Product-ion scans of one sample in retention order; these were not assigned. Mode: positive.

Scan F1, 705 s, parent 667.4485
667.4484/100
365.1421/8
447.3008/6
338.1119/6
438.2856/6
337.1037/5
536.5778/4

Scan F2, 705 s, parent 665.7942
663.4563/100
496.8388/96
389.2577/75
337.1068/74
651.7743/67
475.2818/55

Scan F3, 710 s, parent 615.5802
615.5797/100
184.8966/3
337.1024/3

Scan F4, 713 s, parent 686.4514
686.4485/100
423.2683/5
337.0973/4
591.3751/4
670.7750/4
452.2824/4
447.3122/4
132.9910/3

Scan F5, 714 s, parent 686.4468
686.4489/100
475.2872/6
671.7888/5
671.4492/5
337.1077/5
670.7764/4
452.2805/4
683.4372/4
135.0048/4
649.4091/4

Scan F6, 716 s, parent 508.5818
508.5823/100
135.0032/11
284.2981/5

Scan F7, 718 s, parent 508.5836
508.5768/100
284.2967/4
256.2670/4
505.3257/4
207.0254/3
282.3179/3
506.5300/3

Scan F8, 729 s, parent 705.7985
705.8035/100
365.1367/45
337.1037/24
690.1299/16
366.1426/10
359.2026/9
394.2437/9
690.4557/8
417.2510/8
90.9777/7

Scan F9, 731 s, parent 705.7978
705.8002/100
365.1369/32
366.1443/11
690.7950/8
690.1277/6
423.2641/5
385.2471/5
337.1017/5
417.2420/5

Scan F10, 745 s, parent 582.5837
494.5660/100
495.5695/56
492.5532/18
314.3033/17
493.5541/11
254.2873/10
282.3204/10
496.5813/10
579.3427/9
337.1088/8

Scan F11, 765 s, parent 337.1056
337.1049/100
135.0041/15
132.9870/6
203.0546/5

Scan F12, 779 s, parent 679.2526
365.1372/100
337.1051/73
366.1393/31
338.1099/10
677.4089/9
270.9788/7
367.1352/5

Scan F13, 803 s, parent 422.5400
131.0038/100
149.0113/77
167.0234/54
132.0033/23
180.9909/18

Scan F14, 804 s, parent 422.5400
131.0031/100
149.0110/96
167.0228/38
351.9665/16
393.9609/14

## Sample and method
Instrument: maXis
Method: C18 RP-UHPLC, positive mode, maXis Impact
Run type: blank
Study: GFOP - Food - Plate3 fermentedLQ
